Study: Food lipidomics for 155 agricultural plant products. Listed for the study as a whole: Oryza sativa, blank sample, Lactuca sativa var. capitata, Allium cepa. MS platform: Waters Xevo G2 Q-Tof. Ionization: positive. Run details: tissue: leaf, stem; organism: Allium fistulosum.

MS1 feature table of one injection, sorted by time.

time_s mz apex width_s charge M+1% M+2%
440 680.703 9.5e2 2 - - -
440 724.685 6.5e2 4 - - -
440 595.472 6.4e2 2 - - -
440 392.294 5.8e2 4 - - -
440 659.622 5.6e2 2 - - -
440 611.562 5.1e2 1 - - -
440 1112.868 3.8e2 2 - - -
440 752.681 3.5e2 4 - - -
440 688.665 2.7e2 3 - - -
440 690.504 6.8e2 2 - - -
440 1467.002 6.3e2 3 - - -
440 599.552 4.6e2 2 - - -
440 681.685 4.5e2 4 - - -
440 594.496 4.7e2 1 - - -
440 464.518 4.0e2 5 - - -
440 241.209 3.4e2 3 - - -
440 1092.928 2.8e2 1 - - -
440 902.773 2.8e2 3 - - -
441 890.705 6.8e2 6 - - -
441 893.555 5.6e2 6 1 85 -
441 170.135 3.8e2 3 - - -
441 1078.864 3.5e2 2 1 103 -
441 680.688 1.4e3 5 - - -
441 835.731 4.8e2 5 - - -
441 1039.876 3.9e2 3 - - -
441 689.490 3.8e2 8 - - -
441 652.645 1.1e3 2 1 57 -
441 465.506 8.7e2 6 - - -
441 657.601 8.6e2 4 1 65 -
441 147.933 8.5e2 4 - - -
441 1468.004 7.1e2 3 - - -
441 1466.966 6.9e2 9 - - -
441 783.560 6.8e2 3 - - -
441 892.531 6.2e2 2 - - -
441 891.726 4.3e2 4 - - -
441 664.652 4.3e2 5 - - -
441 689.468 2.6e2 10 - - -
442 794.716 1.0e3 3 1 43 -
442 921.303 4.8e2 4 - - -
442 1011.844 3.4e2 2 - - -
442 600.551 3.2e2 2 - - -
442 169.135 2.6e2 5 - - -
442 617.622 9.2e2 8 - - -
442 599.536 5.5e2 3 - - -
442 542.486 5.5e2 1 - - -
442 353.378 5.5e2 6 - - -
442 611.552 4.6e2 5 - - -
442 714.497 4.1e2 3 - - -
442 734.638 3.7e2 2 - - -
442 421.383 3.4e2 3 - - -
442 611.635 3.2e2 6 - - -
443 688.478 6.8e2 6 - - -
443 631.604 6.8e2 5 - - -
443 653.678 6.0e2 6 - - -
443 167.029 4.8e2 7 - - -
443 636.603 4.7e2 8 - - -
443 782.545 3.9e2 4 - - -
443 338.348 3.6e2 5 - - -
443 379.396 3.0e2 3 - - -
444 149.030 4.5e2 7 - - -
444 654.673 4.1e2 4 - - -
444 207.161 2.8e2 9 - - -
444 1469.001 7.0e2 7 - - -
444 967.833 3.6e2 4 - - -
444 783.574 3.4e2 6 - - -
444 740.672 3.0e2 10 - - -
444 691.505 2.8e2 10 - - -
444 980.807 2.7e2 5 - - -
445 1024.836 6.2e2 5 - - -
445 652.627 5.3e2 4 - - -
445 966.800 5.1e2 4 1 50 -
445 1026.859 2.7e2 9 - - -
446 111.090 4.3e2 7 - - -
446 1067.871 3.5e2 8 - - -
446 633.610 3.3e2 6 - - -
448 409.380 1.0e3 7 - - -
448 867.719 4.4e2 8 - - -
448 767.726 4.3e2 6 - - -
448 966.836 4.0e2 6 - - -
448 177.159 3.9e2 9 - - -
449 876.634 9.4e2 7 - - -
449 409.386 9.4e2 7 - - -
449 203.180 5.2e2 8 - - -
449 782.574 4.3e2 7 - - -
449 638.635 4.1e2 7 - - -
449 780.558 3.1e2 9 - - -
450 629.559 8.4e2 5 - - -
450 1467.984 7.1e2 8 - - -
450 887.800 6.0e2 6 - - -
450 612.574 4.9e2 6 - - -
450 812.723 3.8e2 5 - - -
450 392.291 3.8e2 7 - - -
450 921.783 3.7e2 7 - - -
450 538.603 3.2e2 8 - - -
450 1051.890 2.7e2 7 - - -
450 846.768 1.5e3 5 1 60 -
450 880.740 1.2e3 6 - - -
450 714.516 7.9e2 7 - - -
450 612.551 7.0e2 7 - - -
450 716.510 4.4e2 5 - - -
